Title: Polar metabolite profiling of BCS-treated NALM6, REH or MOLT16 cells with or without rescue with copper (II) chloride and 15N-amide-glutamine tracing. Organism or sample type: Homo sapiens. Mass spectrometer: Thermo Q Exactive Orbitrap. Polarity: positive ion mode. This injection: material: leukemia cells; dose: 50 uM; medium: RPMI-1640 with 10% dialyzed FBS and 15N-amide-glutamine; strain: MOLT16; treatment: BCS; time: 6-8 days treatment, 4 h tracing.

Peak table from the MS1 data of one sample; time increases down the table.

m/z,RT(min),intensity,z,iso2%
864.640,1.78,1.8e5,-,-
92.733,1.78,1.8e5,-,-
79.952,1.78,1.7e5,-,-
80.614,1.78,1.5e5,-,-
88.624,1.78,1.3e5,-,-
83.067,1.78,1.2e5,-,-
716.555,1.80,9.2e5,1,-
87.399,1.80,9.2e5,-,-
84.507,1.80,7.9e5,-,-
85.398,1.80,7.8e5,-,-
84.285,1.80,7.4e5,-,-
858.593,1.80,7.3e5,1,-
312.325,1.80,6.9e5,-,-
664.457,1.80,6.0e5,-,-
87.063,1.80,5.7e5,-,-
81.618,1.80,5.4e5,-,-
87.511,1.80,4.8e5,-,-
87.623,1.80,4.6e5,-,-
88.288,1.80,4.2e5,-,-
822.596,1.80,4.0e5,1,-
79.841,1.80,3.9e5,-,-
89.953,1.80,3.4e5,-,-
692.518,1.80,3.4e5,-,-
87.175,1.80,3.3e5,-,-
80.502,1.80,3.3e5,-,-
691.309,1.80,3.2e5,-,-
722.507,1.80,3.1e5,1,-
449.148,1.80,3.1e5,-,-
81.393,1.80,2.9e5,-,-
765.555,1.80,2.7e5,-,-
86.950,1.80,2.6e5,-,-
82.955,1.80,2.5e5,-,-
731.603,1.80,2.5e5,-,-
121.028,1.80,2.4e5,-,-
685.199,1.80,2.3e5,-,-
81.729,1.80,2.3e5,-,-
88.400,1.80,2.3e5,-,-
820.581,1.80,2.2e5,1,-
83.617,1.80,2.1e5,-,-
739.544,1.80,1.8e5,-,-
87.287,1.80,1.8e5,-,-
85.505,1.80,1.7e5,-,-
606.469,1.80,1.7e5,-,-
84.283,1.80,1.6e5,-,-
92.956,1.80,1.4e5,-,-
85.285,1.80,1.3e5,-,-
89.729,1.80,1.3e5,-,-
83.063,1.80,1.2e5,-,-
401.340,1.83,4.4e5,-,-
742.571,1.83,3.7e5,-,-
476.004,1.83,3.5e5,-,-
678.501,1.83,3.2e5,-,-
576.410,1.83,2.9e5,-,-
82.951,1.83,2.5e5,-,-
636.493,1.83,2.0e5,-,-
884.610,1.83,1.9e5,-,-
83.169,1.83,1.2e5,-,-
80.065,1.83,1.1e5,-,-
399.249,1.85,8.5e5,1,-
704.518,1.85,7.9e5,1,-
754.530,1.85,6.9e5,1,-
352.159,1.85,5.6e5,-,-
466.174,1.85,5.3e5,-,-
475.012,1.85,5.0e5,-,-
740.555,1.85,4.0e5,1,-
436.341,1.85,3.8e5,-,-
796.541,1.85,3.8e5,1,-
354.335,1.85,3.5e5,-,-
477.084,1.85,2.7e5,-,-
87.398,1.85,2.3e5,-,-
798.558,1.85,1.8e5,-,-
78.286,1.85,1.7e5,-,-
149.027,1.85,1.7e5,-,-
124.087,1.88,7.6e5,-,-
338.341,1.88,6.4e5,1,-
336.325,1.88,6.1e5,1,-
295.189,1.88,5.6e5,-,-
329.004,1.88,5.0e5,-,-
690.536,1.88,4.0e5,-,-
554.286,1.88,3.9e5,-,-
255.122,1.88,3.6e5,-,-
344.156,1.88,3.4e5,-,-
342.190,1.88,3.4e5,-,-
775.634,1.88,3.3e5,-,-
421.317,1.88,3.3e5,-,-
866.034,1.88,3.2e5,-,-
558.316,1.88,2.8e5,-,-
870.990,1.88,2.7e5,-,-
678.465,1.88,2.6e5,-,-
369.237,1.88,2.6e5,-,-
824.612,1.88,2.5e5,-,-
712.524,1.88,2.4e5,-,-
331.001,1.88,2.4e5,-,-
78.503,1.88,2.3e5,-,-
125.000,1.88,2.3e5,-,-
760.636,1.88,2.3e5,-,-
488.358,1.88,2.1e5,-,-
392.253,1.88,1.9e5,-,-
385.774,1.88,1.9e5,-,-
352.320,1.90,8.2e5,1,-
